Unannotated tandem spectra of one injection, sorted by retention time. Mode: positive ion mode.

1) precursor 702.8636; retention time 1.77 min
90.977 8
158.964 15
226.951 100
294.938 5
362.927 17
430.914 5

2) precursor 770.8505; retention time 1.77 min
90.977 9
158.964 15
226.951 100
294.939 6
362.926 25
430.914 11

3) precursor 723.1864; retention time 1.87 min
56.935 7
107.906 6
223.898 7
261.028 50
279.038 22
321.047 31
351.057 11
376.079 7
381.069 51
399.080 41
441.092 100
689.658 8
709.432 9

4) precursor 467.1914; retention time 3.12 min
93.106 2
120.082 2
146.061 8
148.076 5
154.087 3
164.071 7
243.151 6
269.130 3
270.113 10
287.139 45
305.150 19
308.114 3
445.964 2
449.192 6
467.192 100

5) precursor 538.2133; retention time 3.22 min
97.015 5
117.026 6
217.989 6
221.081 9
263.093 7
281.103 10
341.123 100

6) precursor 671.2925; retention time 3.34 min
120.081 3
146.060 13
148.076 6
154.087 3
164.071 3
188.070 30
205.097 18
243.149 7
261.161 4
269.130 5
270.112 9
287.139 100
290.104 3
305.149 58
308.114 4
431.179 3
449.192 28

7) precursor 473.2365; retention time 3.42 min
82.886 2
167.118 16
203.054 3
205.239 2
275.092 5
293.175 8
295.187 17
325.062 2
473.238 100

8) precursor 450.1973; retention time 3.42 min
85.029 9
91.055 6
97.029 5
121.065 3
124.076 26
127.039 5
145.050 7
156.037 2
160.063 3
225.149 3
234.112 4
235.097 2
252.123 3
270.133 13
288.143 7
450.203 100

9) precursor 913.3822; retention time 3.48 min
146.060 6
148.076 4
154.086 2
243.149 6
261.159 4
269.127 4
270.113 10
287.139 100
290.102 2
305.150 54
308.112 3
431.180 4
449.192 35
467.205 4
566.851 2
745.958 2
826.499 2

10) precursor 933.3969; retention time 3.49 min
146.060 14
148.076 5
243.149 4
261.160 6
269.128 4
270.113 8
287.139 100
290.103 3
305.149 55
308.113 4
431.180 5
449.192 40
467.202 5
552.235 5
594.245 8
735.315 3
897.375 4

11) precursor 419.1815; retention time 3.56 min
167.069 2
176.071 3
188.070 3
230.081 13
239.119 2
242.081 84
243.088 2
244.097 6
257.131 2
260.091 9
278.102 100
287.138 2
371.159 5
374.388 2
383.160 6
419.180 13

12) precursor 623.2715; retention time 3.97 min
140.071 7
148.075 9
259.109 3
287.139 13
301.118 43
319.129 100
337.139 20

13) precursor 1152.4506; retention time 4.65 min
131.050 7
137.060 22
163.075 12
167.070 46
173.060 7
179.071 16
181.050 52
191.070 57
205.085 9
207.066 5
214.132 7
233.081 11
235.097 15
263.092 31
309.112 7
327.122 12
357.133 15
385.128 76
387.144 14
415.141 9
416.147 16
417.156 75
547.198 6
565.206 79
577.201 16
595.214 9
613.227 54
616.241 7
727.267 8
775.282 100
937.334 16

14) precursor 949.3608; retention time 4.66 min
83.956 4
85.029 6
109.030 4
121.065 16
145.106 4
190.775 4
201.054 52
297.112 14
323.092 19
343.799 4
364.118 43
385.258 4
460.176 100
485.143 7
488.170 27
622.227 22
650.223 57
747.078 4
749.832 4
752.966 4
784.278 6
812.275 54

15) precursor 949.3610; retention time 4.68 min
82.945 2
85.029 5
95.031 2
97.029 3
97.063 2
121.065 16
127.039 4
201.054 55
244.060 3
297.111 18
323.091 21
351.989 3
364.117 48
397.826 2
428.420 3
460.175 100
485.141 8
488.169 33
622.229 33
650.224 75
784.284 12
785.054 3
812.276 75

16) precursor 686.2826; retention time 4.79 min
54.921 5
126.093 6
148.076 13
154.006 6
177.055 53
201.055 18
203.805 6
212.821 7
326.139 57
328.154 13
355.116 10
385.181 7
476.206 20
506.219 32
524.228 100
609.961 7

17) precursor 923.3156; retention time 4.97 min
419.858 5
505.205 12
549.192 10
567.204 26
644.220 7
699.255 11
729.258 25
761.262 16
923.312 100

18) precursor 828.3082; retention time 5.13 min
60.040 2
63.959 3
97.029 4
167.034 5
171.846 3
177.055 31
207.066 20
275.091 6
321.098 4
328.155 100
490.209 18
626.416 4
747.109 4
747.247 4

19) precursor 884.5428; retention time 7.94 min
473.195 3
474.204 3
475.212 1
500.221 1
505.224 1
506.230 3
517.223 4
529.224 1
530.230 2
533.217 17
534.223 9
545.218 32
546.225 3
547.234 17
548.238 8
562.256 7
573.211 1
574.219 4
579.260 1
590.251 1
592.265 1
593.275 3
594.277 4
605.239 34
606.247 24
606.348 1
607.253 13
608.258 10
852.518 7
856.543 2
866.524 3
884.543 100

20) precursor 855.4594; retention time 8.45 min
79.055 4
118.881 4
201.007 5
209.089 3
229.734 4
264.968 9
282.980 34
283.016 6
300.989 21
313.273 12
317.179 10
335.189 5
335.258 15
341.022 4
359.034 5
577.235 90
595.248 22
599.220 90
617.229 12
618.261 8
840.787 4
855.460 100

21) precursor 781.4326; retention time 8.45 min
146.981 2
184.073 67
185.077 8
228.978 2
246.989 2
311.259 9
317.178 21
335.189 6
335.258 13
358.204 2
373.205 5
390.128 2
447.179 7
453.170 9
467.187 3
471.181 16
503.209 4
521.218 2
527.210 6
545.219 5
551.621 2
571.470 3
598.488 4
627.432 3
679.906 2
722.476 4
725.406 8
781.431 100

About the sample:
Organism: Epiphyllum oxypetalum
Mass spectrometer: Orbitrap Fusion
Run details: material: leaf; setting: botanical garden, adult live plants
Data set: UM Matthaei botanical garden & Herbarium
